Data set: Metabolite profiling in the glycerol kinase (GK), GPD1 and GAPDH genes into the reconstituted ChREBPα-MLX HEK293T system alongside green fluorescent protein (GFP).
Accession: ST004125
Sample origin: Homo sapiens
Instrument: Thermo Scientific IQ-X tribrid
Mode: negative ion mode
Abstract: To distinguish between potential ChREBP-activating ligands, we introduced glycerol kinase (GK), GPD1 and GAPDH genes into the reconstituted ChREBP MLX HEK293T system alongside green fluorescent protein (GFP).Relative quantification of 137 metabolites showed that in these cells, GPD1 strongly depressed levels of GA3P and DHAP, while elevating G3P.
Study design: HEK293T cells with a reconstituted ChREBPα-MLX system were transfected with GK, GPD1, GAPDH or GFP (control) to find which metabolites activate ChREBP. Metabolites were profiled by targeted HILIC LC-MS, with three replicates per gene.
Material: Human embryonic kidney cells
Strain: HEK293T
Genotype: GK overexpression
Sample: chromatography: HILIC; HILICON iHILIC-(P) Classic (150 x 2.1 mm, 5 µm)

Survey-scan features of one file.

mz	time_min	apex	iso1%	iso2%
187.934	15.14	5.6e4	-	-
399.830	15.14	5.3e4	-	-
375.844	15.14	5.0e4	-	-
501.772	15.14	4.7e4	-	-
615.723	15.14	4.5e4	-	-
532.771	15.14	4.5e4	-	-
635.718	15.14	4.5e4	-	-
513.777	15.14	4.4e4	-	-
678.690	15.14	3.9e4	-	-
716.684	15.14	3.6e4	-	-
300.872	15.14	3.5e4	-	-
530.793	15.14	3.4e4	-	-
718.683	15.14	3.3e4	-	-
904.594	15.14	3.3e4	-	-
481.808	15.14	3.2e4	-	-
553.769	15.14	3.0e4	-	-
415.837	15.14	2.4e4	-	-
222.942	15.14	1.3e4	-	-
610.720	15.16	1.3e5	-	-
692.666	15.16	1.0e5	-	-
156.952	15.16	8.0e4	-	-
407.814	15.16	7.7e4	-	-
200.942	15.16	7.6e4	-	-
572.726	15.16	7.4e4	-	-
798.630	15.16	6.6e4	-	-
387.820	15.16	6.6e4	39	-
269.880	15.16	5.2e4	-	-
447.805	15.16	5.0e4	-	-
548.745	15.16	5.0e4	-	-
814.604	15.16	4.4e4	-	-
180.932	15.16	3.9e4	-	-
684.679	15.16	3.8e4	-	-
395.807	15.16	3.6e4	-	-
509.758	15.16	3.3e4	-	-
391.818	15.16	3.3e4	-	-
612.718	15.16	3.3e4	-	-
732.658	15.16	3.2e4	-	-
546.767	15.16	2.8e4	-	-
497.782	15.16	2.3e4	-	-
800.628	15.16	2.2e4	-	-
431.811	15.16	2.1e4	-	-
513.756	15.16	2.1e4	-	-
426.807	15.16	2.1e4	-	-
409.811	15.16	2.0e4	-	-
734.657	15.16	1.9e4	-	-
206.929	15.16	1.9e4	-	-
166.936	15.16	1.7e4	-	-
586.701	15.19	1.8e5	-	-
285.875	15.19	1.6e5	-	-
180.952	15.19	1.3e5	-	-
302.890	15.19	1.2e5	-	-
304.869	15.19	1.1e5	-	-
626.694	15.19	9.3e4	-	-
708.639	15.19	8.4e4	27	38
506.754	15.19	8.1e4	-	-
456.776	15.19	8.0e4	44	15
341.841	15.19	7.8e4	-	-
588.700	15.19	7.3e4	-	-
163.937	15.19	5.9e4	-	-
830.578	15.19	4.0e4	-	-
628.692	15.19	4.0e4	-	-
694.664	15.19	3.7e4	-	-
463.779	15.19	3.7e4	-	-
480.795	15.19	3.3e4	-	-
325.846	15.19	3.0e4	-	-
529.751	15.19	2.9e4	-	-
748.632	15.19	2.8e4	-	-
517.746	15.19	2.5e4	-	-
700.653	15.19	2.4e4	-	-
287.873	15.19	2.3e4	-	-
670.684	15.19	2.0e4	-	-
288.875	15.19	2.0e4	-	-
832.577	15.19	1.8e4	-	-
306.867	15.19	1.8e4	-	-
403.794	15.19	1.8e4	-	-
764.606	15.19	1.7e4	-	-
447.785	15.19	1.7e4	-	-
304.888	15.19	1.6e4	-	-
602.733	15.19	1.5e4	-	-
468.760	15.19	1.5e4	-	-
198.962	15.19	1.5e4	-	-
520.730	15.21	2.0e5	-	-
95.986	15.21	1.8e5	-	-
602.675	15.21	1.4e5	-	-
301.849	15.21	1.1e5	-	-
318.864	15.21	7.8e4	-	-
236.918	15.21	7.5e4	-	-
194.908	15.21	7.5e4	-	-
522.728	15.21	6.8e4	-	-
642.668	15.21	6.8e4	-	-
114.980	15.21	6.6e4	-	-
724.613	15.21	5.9e4	-	-
423.787	15.21	5.1e4	-	-
219.903	15.21	5.1e4	24	-
158.970	15.21	4.9e4	-	-
357.815	15.21	4.7e4	-	-
564.719	15.21	4.5e4	-	-
442.781	15.21	4.1e4	-	-
285.854	15.21	3.8e4	-	-
74.968	15.21	3.6e4	-	-
139.975	15.21	3.5e4	-	-
846.551	15.21	3.5e4	-	-
141.955	15.21	3.3e4	-	-
97.965	15.21	3.0e4	-	-
726.612	15.21	3.0e4	-	-
472.750	15.21	2.9e4	-	-
644.666	15.21	2.7e4	-	-
479.753	15.21	2.6e4	-	-
138.946	15.21	2.5e4	-	-
702.632	15.21	2.4e4	-	-
660.640	15.21	2.3e4	-	-
562.740	15.21	2.2e4	-	-
303.847	15.21	2.2e4	-	-
545.725	15.21	2.1e4	-	-
282.887	15.21	2.1e4	-	-
138.948	15.21	2.0e4	-	-
280.850	15.21	2.0e4	-	-
473.750	15.21	2.0e4	-	-
425.785	15.21	2.0e4	-	-
407.792	15.21	2.0e4	-	-
862.526	15.21	1.9e4	-	-
566.718	15.21	1.9e4	-	-
203.908	15.21	1.9e4	-	-
686.657	15.21	1.9e4	-	-
561.699	15.21	1.8e4	-	-
224.883	15.21	1.6e4	-	-
182.935	15.21	1.6e4	-	-
346.822	15.21	1.5e4	-	-
343.840	15.21	1.5e4	-	-
172.926	15.21	1.4e4	-	-
182.939	15.21	1.3e4	-	-
402.788	15.21	1.3e4	-	-
212.874	15.21	1.3e4	-	-
320.843	15.24	2.1e5	-	-
496.711	15.24	1.8e5	4	44
536.704	15.24	1.1e5	-	-
618.649	15.24	8.6e4	-	-
116.962	15.24	6.7e4	-	-
604.674	15.24	6.1e4	-	-
580.693	15.24	6.0e4	-	-
538.702	15.24	5.5e4	-	-
458.755	15.24	5.3e4	-	-
620.648	15.24	4.8e4	-	-
322.841	15.24	4.2e4	-	-
658.642	15.24	3.8e4	-	-
374.830	15.24	3.3e4	-	-
740.588	15.24	3.0e4	-	-
420.799	15.24	2.9e4	-	-
439.761	15.24	2.9e4	-	-
298.861	15.24	2.8e4	-	-
317.823	15.24	2.5e4	-	-
554.676	15.24	2.4e4	-	-
334.838	15.24	2.2e4	-	-
742.586	15.24	2.2e4	-	-
362.796	15.24	2.1e4	-	-
582.692	15.24	2.1e4	-	-
160.953	15.24	2.0e4	-	-
179.911	15.24	2.0e4	-	-
460.754	15.24	1.9e4	-	-
341.820	15.24	1.8e4	-	-
674.616	15.24	1.8e4	-	-
252.892	15.24	1.8e4	-	-
236.875	15.24	1.7e4	-	-
418.762	15.24	1.6e4	-	-
864.524	15.24	1.5e4	-	-
301.828	15.24	1.4e4	-	-
756.561	15.24	1.4e4	-	-
495.727	15.24	1.4e4	-	-
484.734	15.24	1.3e4	-	-
374.773	15.26	2.1e5	4	37
336.817	15.26	2.1e5	-	-
430.739	15.26	8.1e4	-	-
196.926	15.26	6.0e4	-	-
512.685	15.26	5.5e4	-	-
338.815	15.26	5.4e4	-	-
552.678	15.26	4.5e4	-	-
634.623	15.26	4.4e4	-	-
260.905	15.26	4.2e4	-	-
596.667	15.26	3.9e4	-	-
432.737	15.26	3.3e4	-	-
436.773	15.26	3.3e4	-	-
240.857	15.26	2.7e4	-	-
474.729	15.26	2.6e4	-	-
514.683	15.26	2.6e4	-	-
636.622	15.26	2.4e4	-	-
598.666	15.26	2.2e4	-	-
718.606	15.26	1.6e4	-	-
512.742	15.26	1.4e4	-	-
500.708	15.26	1.3e4	-	-
373.789	15.26	1.3e4	-	-
758.560	15.26	1.3e4	-	-
116.956	15.29	2.2e4	-	-
612.641	15.29	1.3e4	-	-
130.975	15.31	1.4e4	-	-
95.986	15.34	1.9e5	-	-
116.963	15.34	6.6e4	-	-
74.968	15.34	5.2e4	-	-
116.964	15.34	4.0e4	-	-
90.936	15.34	2.3e4	-	-
100.965	15.34	1.9e4	-	-
134.926	15.34	1.7e4	-	-
97.984	15.34	1.5e4	-	-
72.971	15.34	1.3e4	-	-
96.977	15.37	2.4e4	-	-
124.007	15.42	3.4e4	-	-
78.959	15.45	2.5e4	-	-
84.009	15.50	1.4e4	-	-
145.062	15.56	2.1e4	-	-
162.960	15.58	8.1e4	-	-
188.939	15.58	6.7e4	-	-
228.932	15.58	5.9e4	-	-
310.877	15.58	3.9e4	-	-
350.870	15.58	2.6e4	-	-
416.841	15.58	1.8e4	-	-
432.815	15.58	1.5e4	-	-
97.029	15.58	1.5e4	-	-
121.041	15.64	7.6e4	-	-
224.165	15.67	4.2e4	-	-
82.030	15.67	4.0e4	-	-
112.986	15.69	8.6e4	-	-
212.075	15.69	2.4e4	-	-
134.047	15.72	1.7e5	-	-
306.076	15.72	3.0e4	-	-
145.098	15.72	2.5e4	-	-
148.040	15.72	2.3e4	-	-
96.977	15.75	3.8e4	-	-
85.004	15.75	2.0e4	-	-
132.868	15.75	1.7e4	-	-
91.030	15.77	2.7e4	-	-
130.087	15.80	8.8e4	-	-
248.973	15.88	4.9e4	-	-
126.031	15.91	5.4e4	-	-
98.967	15.99	6.2e4	-	-
98.025	16.02	1.5e5	-	-
95.980	16.02	6.4e4	-	-
123.902	16.02	1.6e4	-	-
115.004	16.02	1.6e4	-	-
112.986	16.10	8.7e4	-	-
122.967	16.15	7.8e4	-	-
162.960	16.15	4.9e4	-	-
228.932	16.15	3.3e4	-	-
188.939	16.15	3.2e4	-	-
90.028	16.18	7.8e4	-	-
161.045	16.23	3.5e4	-	-
113.024	16.23	2.2e4	-	-
115.059	16.23	1.9e4	-	-
265.148	16.26	6.5e4	-	-
96.009	16.26	5.8e4	-	-
101.061	16.29	2.3e4	-	-
125.024	16.29	1.7e4	-	-
112.986	16.40	8.7e4	-	-
126.031	16.40	5.2e4	-	-
100.040	16.48	3.3e4	-	-
93.034	16.48	3.1e4	-	-
116.072	16.53	8.1e4	-	-
101.024	16.59	8.5e4	-	-
143.035	16.59	1.6e4	-	-
123.045	16.61	2.2e4	-	-
96.977	16.64	4.0e4	-	-
73.029	16.67	1.6e4	-	-
122.967	16.72	5.5e4	-	-
162.960	16.72	3.4e4	-	-
166.957	16.72	3.0e4	-	-
228.932	16.72	2.8e4	-	-
188.939	16.72	2.7e4	-	-
114.902	16.72	2.1e4	-	-
95.980	16.75	6.5e4	-	-
176.843	16.75	4.1e4	-	-
90.028	16.78	8.3e4	-	-
142.051	16.78	5.2e4	-	-
140.046	16.78	1.4e4	-	-
101.024	16.80	8.3e4	-	-
124.007	16.80	3.4e4	-	-
123.056	16.86	1.4e4	-	-
181.072	16.91	1.7e4	-	-
102.020	17.02	5.1e4	-	-
129.056	17.02	2.4e4	-	-
293.176	17.02	1.3e4	-	-
101.024	17.07	8.7e4	-	-
91.040	17.13	2.7e4	-	-
94.030	17.13	2.3e4	-	-
115.040	17.15	2.5e4	-	-
137.035	17.15	1.4e4	-	-
126.031	17.18	5.6e4	6	-
255.233	17.18	3.9e4	-	-
124.040	17.18	3.8e4	-	-
180.840	17.18	2.4e4	-	-
87.009	17.21	7.3e4	-	-
98.967	17.21	7.0e4	-	-
120.972	17.21	2.7e4	-	-
178.843	17.21	2.5e4	-	-
116.035	17.24	3.5e4	-	-
164.071	17.24	2.2e4	-	-
115.004	17.24	1.9e4	-	-
118.051	17.26	1.2e5	-	-
112.986	17.26	9.0e4	-	-
80.965	17.26	8.4e4	-	-
95.980	17.26	6.7e4	-	-
88.040	17.29	2.0e5	-	-
134.047	17.29	1.7e5	-	-
140.996	17.29	3.3e4	-	-
178.840	17.29	1.5e4	-	-
94.993	17.32	2.2e5	-	-
101.024	17.34	8.7e4	-	-
116.928	17.37	5.6e4	-	-
172.970	17.37	1.9e4	-	-
157.123	17.37	1.5e4	-	-
135.045	17.40	2.7e4	-	-
130.051	17.40	2.6e4	-	-
100.004	17.43	1.3e4	-	-
179.056	17.45	1.2e5	-	-
117.019	17.45	2.5e4	-	-
88.040	17.48	1.9e5	-	-
112.986	17.48	8.9e4	-	-
89.027	17.48	6.1e4	-	-
127.051	17.51	2.9e4	-	-
110.025	17.51	2.3e4	-	-
87.045	17.51	2.1e4	-	-
91.029	17.51	1.8e4	-	-
94.983	17.59	3.1e4	-	-
74.994	17.59	2.5e4	-	-
88.004	17.61	1.5e4	-	-
126.031	17.64	5.4e4	-	-
122.025	17.67	2.9e4	-	-
114.020	17.67	2.3e4	-	-
125.035	17.67	1.8e4	-	-
131.035	17.67	1.7e4	-	-
74.025	17.70	1.5e5	-	-
109.041	17.78	3.0e4	-	-
95.025	17.78	2.4e4	-	-
99.009	17.78	1.3e4	-	-
90.028	17.80	8.7e4	-	-
90.971	17.80	3.2e4	-	-
208.934	17.80	1.5e4	-	-
111.020	17.83	5.0e4	-	-
169.098	17.83	4.5e4	-	-
270.812	17.83	3.8e4	-	-
157.062	17.83	3.4e4	-	-
306.171	17.83	1.4e4	-	-
75.009	17.86	3.6e4	-	-
85.029	17.86	2.3e4	-	-
283.264	17.86	1.8e4	-	-
71.014	17.86	1.8e4	-	-
126.031	17.89	5.6e4	-	-
99.020	17.89	2.0e4	-	-
102.056	17.91	5.0e4	-	-
170.997	17.91	1.9e4	-	-
86.025	17.94	2.4e4	-	-
97.041	17.94	2.0e4	-	-
129.039	17.94	1.5e4	-	-
121.029	17.97	7.7e4	9	4
194.906	17.97	6.2e4	-	-
102.020	17.97	4.8e4	-	-
127.015	17.97	3.9e4	-	-
113.036	17.97	2.1e4	-	-
134.895	17.97	2.0e4	-	-
83.025	17.97	1.5e4	-	-
91.022	17.99	2.8e4	-	-
